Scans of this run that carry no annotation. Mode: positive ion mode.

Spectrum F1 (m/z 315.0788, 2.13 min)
strong (>30%): 257.1491 182.0445
medium (5-30%): 239.0913 253.1916 271.1410 256.1314 137.1265 138.0829 258.2275
weak (<5%): 211.0919 153.9961 225.1529 156.0304 183.0049

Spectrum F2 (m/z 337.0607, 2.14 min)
strong (>30%): 203.1186 247.1464 204.0386 279.1393 217.1014
medium (5-30%): 175.0911 233.1213 291.1342 293.1692 221.0991 275.1781 138.0749 132.0645
weak (<5%): 146.0589 178.0372 319.1205 248.1612 160.0598 235.1382 277.0909

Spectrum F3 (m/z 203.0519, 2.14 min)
strong (>30%): 185.0919 143.1172 172.0824 116.1223 158.0538 175.0867 125.0658 100.0960
medium (5-30%): 171.1865 186.0333 160.0983 146.0923 129.1694 161.0655 126.1219 118.1570 157.0948 117.1044 130.1591 159.2078 167.0514
weak (<5%): 128.0883 170.1800 113.0995 174.1027

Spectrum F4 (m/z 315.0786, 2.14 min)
strong (>30%): 257.1668 182.0688
medium (5-30%): 239.0931 138.0773 256.1651 253.1235 271.1587 211.0887 137.1651
weak (<5%): 258.1561 154.0511 136.0731 195.0810

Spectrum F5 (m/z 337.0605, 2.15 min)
strong (>30%): 203.1026 247.1086 279.1527 204.0330 217.0787
medium (5-30%): 175.0973 233.0913 291.1073 293.1633 221.1043 138.1063 275.2107 132.0482
weak (<5%): 178.0830 146.0428 235.1307 213.1843 160.1051 277.1311 248.0857

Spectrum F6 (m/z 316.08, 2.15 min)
strong (>30%): 239.1897 271.1719 253.2160 211.1667
medium (5-30%): 154.1429 258.2026 195.1501 156.1723 225.1872 183.1031 255.1891 240.1667 213.1842 207.1601 168.1310
weak (<5%): 199.1762 212.2491 297.1137 166.1894

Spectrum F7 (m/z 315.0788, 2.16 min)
strong (>30%): 257.1623 182.0518
medium (5-30%): 239.1084 137.1684 271.1515 253.1338 256.1391 211.0745 138.0830 258.1295
weak (<5%): 195.0649 136.1584 156.0672 154.0414 225.0740

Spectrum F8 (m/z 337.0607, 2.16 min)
strong (>30%): 203.1369 247.1288 204.0608 217.1197 279.1810
medium (5-30%): 175.1289 233.1337 291.1441 221.1183 293.2205 132.0708 275.1633 138.1067
weak (<5%): 178.0446 146.0977 235.1405 160.0976 319.2381 277.1604

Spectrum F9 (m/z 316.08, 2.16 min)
strong (>30%): 239.2039 271.1981 253.2357 211.2005
medium (5-30%): 154.1872 258.1947 195.1683 225.2096 183.1347 255.2820 207.1902 213.1807 168.1911 240.1782
weak (<5%): 297.1873 199.1591 212.1632

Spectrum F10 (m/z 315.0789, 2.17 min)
strong (>30%): 257.1514 182.0887
medium (5-30%): 239.1234 271.1622 256.1635 253.1409 137.1127 138.0998 258.1635
weak (<5%): 211.0885 154.0401 195.1009 136.0989

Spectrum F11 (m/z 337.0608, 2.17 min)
strong (>30%): 203.1020 247.1128 204.0260 217.1026 279.1654
medium (5-30%): 175.1002 233.1048 291.1349 293.1614 221.1126 132.0594 138.1184 275.1426
weak (<5%): 146.0871 160.0947 178.0584 277.1422 235.2006 319.1244

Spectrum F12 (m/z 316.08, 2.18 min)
strong (>30%): 239.1463 271.1769 253.2090 138.1834 211.1255
medium (5-30%): 258.1563 154.1422 195.1501 136.1826 225.2140 156.1750 183.0938 255.2010 213.1817 240.1479 207.1282 168.1803
weak (<5%): 297.1487 199.1429 212.1399

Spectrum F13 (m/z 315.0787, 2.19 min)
strong (>30%): 257.1219 182.0252
medium (5-30%): 239.0722 253.1126 137.1363 138.0695 271.1366 211.0512 256.0927 258.1037
weak (<5%): 153.9933 225.0558 195.0288 136.0070

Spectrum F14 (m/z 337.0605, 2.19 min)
strong (>30%): 203.0985 247.1135 204.0157 217.0891 279.1178
medium (5-30%): 175.0695 233.1033 291.1227 293.1508 221.0770 132.0496 138.1023 275.0927
weak (<5%): 146.0731 178.0930 160.1109

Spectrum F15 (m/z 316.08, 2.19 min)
strong (>30%): 239.1405 256.2488 271.1479 253.1653
medium (5-30%): 211.1295 258.1464 154.1176 195.0999 136.1718 225.1721 156.1220 183.0724 181.1905 255.1951 240.1551 207.1328 163.1845 213.1361 168.1238 199.0905
weak (<5%): 124.1633 166.2053 297.1533 212.1204

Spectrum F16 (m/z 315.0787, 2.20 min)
strong (>30%): 257.1251 182.0388
medium (5-30%): 239.1002 253.1471 137.1003 256.1361 138.0547 271.1478 258.0928
weak (<5%): 211.0506 154.0028 156.0228 136.0504

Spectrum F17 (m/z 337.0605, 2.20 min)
strong (>30%): 203.0665 247.1118 204.0119 279.1303 217.0773
medium (5-30%): 175.0799 233.0894 291.1057 293.1405 221.0802 132.0703 275.1434 138.0873
weak (<5%): 178.0142 146.0279 248.0886 160.0700 235.1089 277.1052 319.0714

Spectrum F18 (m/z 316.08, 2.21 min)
strong (>30%): 239.1578 271.1556 253.2168 211.1507
medium (5-30%): 258.1655 154.1533 195.1513 225.1872 156.1628 183.0794 255.2044 163.2069 207.1600 213.1582 168.1638 240.1795
weak (<5%): 199.1394 297.1659 212.1270

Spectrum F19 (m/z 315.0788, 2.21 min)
strong (>30%): 257.1518 182.0689
medium (5-30%): 239.1129 256.1616 253.1708 271.1654 137.1304 138.0893 211.0757 154.0056
weak (<5%): 258.1150 195.0875 136.1209 225.1173 156.1412

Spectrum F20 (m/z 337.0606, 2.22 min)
strong (>30%): 203.0955 247.1081 204.0112 279.1304 217.0784
medium (5-30%): 233.0808 175.0632 291.1334 293.1483 221.0839 132.0387 138.1691 275.1233
weak (<5%): 146.0361 178.0241 205.0288

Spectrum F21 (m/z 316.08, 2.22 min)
strong (>30%): 239.1337 271.1491 253.2063 138.1730
medium (5-30%): 211.1444 258.1395 154.1179 195.1054 136.1688 156.1656 183.0878 225.1347 181.1925 255.2263 163.2015 213.1291 240.1242 207.1004 168.1349
weak (<5%): 199.1220 297.1440 212.1046 166.1723

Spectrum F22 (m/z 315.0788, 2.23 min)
strong (>30%): 257.0999 182.0434
medium (5-30%): 239.1194 271.1464 137.1265 256.1919 253.1045 138.0753 211.0923
weak (<5%): 258.0886 154.0177 136.0591 225.0987 156.0167

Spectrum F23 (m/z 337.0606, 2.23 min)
strong (>30%): 203.1480 247.1176 204.0791 279.1617 217.0948
medium (5-30%): 175.1048 233.1101 291.1190 293.1792 221.1252 132.0595 275.1492 138.0850
weak (<5%): 146.0779 235.1264 178.1674 248.0526 278.1624 213.1573

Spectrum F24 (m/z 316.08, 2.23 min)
strong (>30%): 239.1385 256.2093 271.1158 138.1660 211.0864 253.1752
medium (5-30%): 258.1255 154.1170 195.1192 136.1614 156.1174 225.1360 183.0741 181.1924 255.1820 213.1198 207.1019 163.1747 240.0956 168.0942
weak (<5%): 199.0639 297.0820 166.1994 212.0959

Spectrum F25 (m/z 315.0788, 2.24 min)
strong (>30%): 257.1236 182.0373
medium (5-30%): 239.0998 256.1392 253.1245 271.1512 137.1282 211.0579 138.1223 258.1028
weak (<5%): 154.0296 136.0507

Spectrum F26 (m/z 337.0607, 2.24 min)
strong (>30%): 203.1549 247.1035 204.0471 217.1075 279.1379
medium (5-30%): 175.0777 233.0833 291.1291 293.1739 221.1111 132.0498 138.1122 275.1209
weak (<5%): 146.0702 178.0395 160.0958 277.1143

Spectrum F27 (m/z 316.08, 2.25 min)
strong (>30%): 239.1911 271.1793 258.1664 253.2244
medium (5-30%): 211.1588 154.1625 195.1590 183.1117 225.1840 156.1903 181.2130 240.1635 255.2112 207.1596 168.1745 213.1763
weak (<5%): 199.1548 297.1908 212.1547 166.2126

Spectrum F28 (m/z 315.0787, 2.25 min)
strong (>30%): 257.0931 182.0312
medium (5-30%): 239.0795 137.0996 256.1288 253.1208 271.1361 211.0706 258.0857
weak (<5%): 138.0300 153.9856 225.1123 181.1854

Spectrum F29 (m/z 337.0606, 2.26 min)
strong (>30%): 203.1168 247.1138 204.0454 217.1060 279.1279
medium (5-30%): 175.1058 233.1031 291.1058 221.1091 293.1588 138.1180 275.1171 132.0321
weak (<5%): 146.0960 178.1441 160.0770 235.1407

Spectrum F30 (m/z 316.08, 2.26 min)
strong (>30%): 239.1706 271.1714 253.2628
medium (5-30%): 211.1687 154.1807 258.1985 195.1427 156.1794 225.1783 183.1076 255.2150 213.1712 240.1752 207.1910 168.1721
weak (<5%): 199.1154 297.1376 212.1712 166.2063

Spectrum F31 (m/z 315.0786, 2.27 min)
strong (>30%): 257.1369 182.0443
medium (5-30%): 239.1177 271.1615 256.1372 253.1193 137.1172 258.1291
weak (<5%): 211.0567 138.1120 154.0465 225.1088 195.0889

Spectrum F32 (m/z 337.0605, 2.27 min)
strong (>30%): 203.0975 247.1210 204.0470 279.1386 217.0945
medium (5-30%): 175.0658 233.1118 291.1491 221.0722 293.1519 132.0421 275.1049 138.1215
weak (<5%): 146.1679 178.0472 319.1443 235.1064 277.1300

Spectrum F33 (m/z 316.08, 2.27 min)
strong (>30%): 239.1665 256.2426 271.1552 253.1806 138.1736
medium (5-30%): 258.1533 211.1433 154.1511 195.1220 183.0879 136.1642 156.1346 225.1721 213.1469 207.1177 163.1978 255.2551 240.1779 168.1180 199.1373
weak (<5%): 212.1479 297.1320 166.1711

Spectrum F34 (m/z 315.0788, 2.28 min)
strong (>30%): 257.1421 182.0912
medium (5-30%): 239.1335 271.1703 137.1551 253.1306 256.1874 138.1310 258.1352
weak (<5%): 154.0443 211.0843 183.0281 195.0595

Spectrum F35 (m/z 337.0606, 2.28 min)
strong (>30%): 203.1091 247.1087 204.0302 217.0954 279.1181
medium (5-30%): 175.0844 233.1003 291.1036 221.0945 293.1779 275.1239 132.0664 138.0990
weak (<5%): 178.0578 146.0870 277.1372 160.0952 235.0921

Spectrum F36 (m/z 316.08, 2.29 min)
strong (>30%): 239.1780 271.1466 253.2267
medium (5-30%): 211.1653 154.1711 195.1526 258.2039 225.1846 156.1546 183.1370 255.2296 213.1612 207.1920 163.2138 240.1888
weak (<5%): 199.1404 297.1816 212.1335

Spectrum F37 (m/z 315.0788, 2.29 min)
strong (>30%): 257.0962 182.0380
medium (5-30%): 239.0727 256.1372 253.0844 271.1118 137.1014 138.0448 211.1220
weak (<5%): 258.0727 195.0355 154.0110 156.0337 136.0537

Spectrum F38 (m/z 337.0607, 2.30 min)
strong (>30%): 203.0970 247.1389 204.0341 279.1343 217.0970
medium (5-30%): 175.1069 233.0923 291.1174 221.0982 293.1506 132.0205 275.1537 138.1220
weak (<5%): 146.0613 178.0513 319.1865 277.1221 160.0455 235.1115

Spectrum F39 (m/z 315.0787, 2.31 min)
strong (>30%): 257.1744 182.0584
medium (5-30%): 239.1160 253.1667 271.1532 256.1339 211.0967 138.0815 137.1547 258.1754
weak (<5%): 154.1212 225.1103 255.1430

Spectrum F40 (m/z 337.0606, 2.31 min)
strong (>30%): 247.1531 203.1201 204.0492 279.1351 217.1256
medium (5-30%): 175.1121 233.1123 291.1564 293.1784 221.1204 132.0791 275.2806 138.1142
weak (<5%): 146.1472 178.0533 319.1555 235.1713 248.1164 160.1671

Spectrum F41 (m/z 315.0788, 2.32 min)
strong (>30%): 257.1271 182.0407
medium (5-30%): 239.1166 271.1380 253.1230 137.1208 138.0672 256.1323 258.0985 211.1676
weak (<5%): 153.9742 195.0729 156.0283 136.0822

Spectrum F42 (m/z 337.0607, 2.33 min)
strong (>30%): 203.0924 247.0851 204.0026 217.0735 279.0959
medium (5-30%): 175.0598 233.0796 291.0510 293.1445 221.0739 275.0814 132.0577 138.0810
weak (<5%): 146.0160 178.0200 319.1157 160.0403 213.1141 235.0839

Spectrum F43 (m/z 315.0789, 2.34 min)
strong (>30%): 257.1361 182.0406
medium (5-30%): 239.1005 137.1530 256.1292 271.1503 253.1544 211.0878
weak (<5%): 138.1025 258.1391 195.0703 154.0200 225.1053

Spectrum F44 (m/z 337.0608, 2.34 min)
strong (>30%): 203.0678 247.1022 204.0217 217.0796 279.1355
medium (5-30%): 175.0428 233.0858 291.0804 293.1376 221.0942 138.0699 132.0412 275.1161
weak (<5%): 146.0342 178.0278 235.1137

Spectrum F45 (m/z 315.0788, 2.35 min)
strong (>30%): 257.1388 182.0471
medium (5-30%): 239.1137 271.2751 253.1738 256.1907 137.1471 138.0930 211.0983
weak (<5%): 258.1374 154.0373 195.0970 255.1484

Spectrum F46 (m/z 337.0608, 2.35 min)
strong (>30%): 203.0912 247.1518 204.0406 217.1049 279.1669
medium (5-30%): 175.0904 233.1136 291.1254 293.1647 221.1077 132.0724 138.0961 275.1606
weak (<5%): 146.0797 178.0718 160.0933 277.1139

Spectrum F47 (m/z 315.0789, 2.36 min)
strong (>30%): 257.1371 182.0334
medium (5-30%): 239.1096 253.1076 271.1589 256.1322 137.1088 211.1007 138.0885
weak (<5%): 258.1175 154.0378 225.1151 195.0523 136.0410

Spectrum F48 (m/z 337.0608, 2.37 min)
strong (>30%): 203.0915 247.1087 204.0134 217.0446 279.1293
medium (5-30%): 175.0738 233.0698 291.0861 293.1469 221.0822 138.0949 132.0646 275.0920
weak (<5%): 178.0442 146.0443 319.1072 235.1009

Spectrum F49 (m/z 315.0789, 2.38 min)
strong (>30%): 257.1763 182.0816
medium (5-30%): 239.1224 256.2235 271.2011 253.1862 137.1674 138.1284 211.1187
weak (<5%): 154.0480 195.1083 258.2412 225.1381 156.0434

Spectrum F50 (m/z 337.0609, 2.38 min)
strong (>30%): 203.0932 247.1111 204.0305 279.1212 217.0966
medium (5-30%): 175.0973 233.0994 291.1255 293.1427 221.1355 132.0599 275.1440 138.1048
weak (<5%): 146.0871 178.0672 235.1464 277.1461 160.0907

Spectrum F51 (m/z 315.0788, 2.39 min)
strong (>30%): 257.1536 182.0415
medium (5-30%): 239.1045 271.1452 253.1602 137.1353 138.0847 211.0958 258.1565 256.1258
weak (<5%): 154.0134 195.0706 136.0527

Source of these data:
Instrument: LTQ Orbitrap Velos (Thermo Scientific)
Run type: pooled QC
Data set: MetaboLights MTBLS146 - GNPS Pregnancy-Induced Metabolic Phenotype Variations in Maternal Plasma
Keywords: Homo sapiens
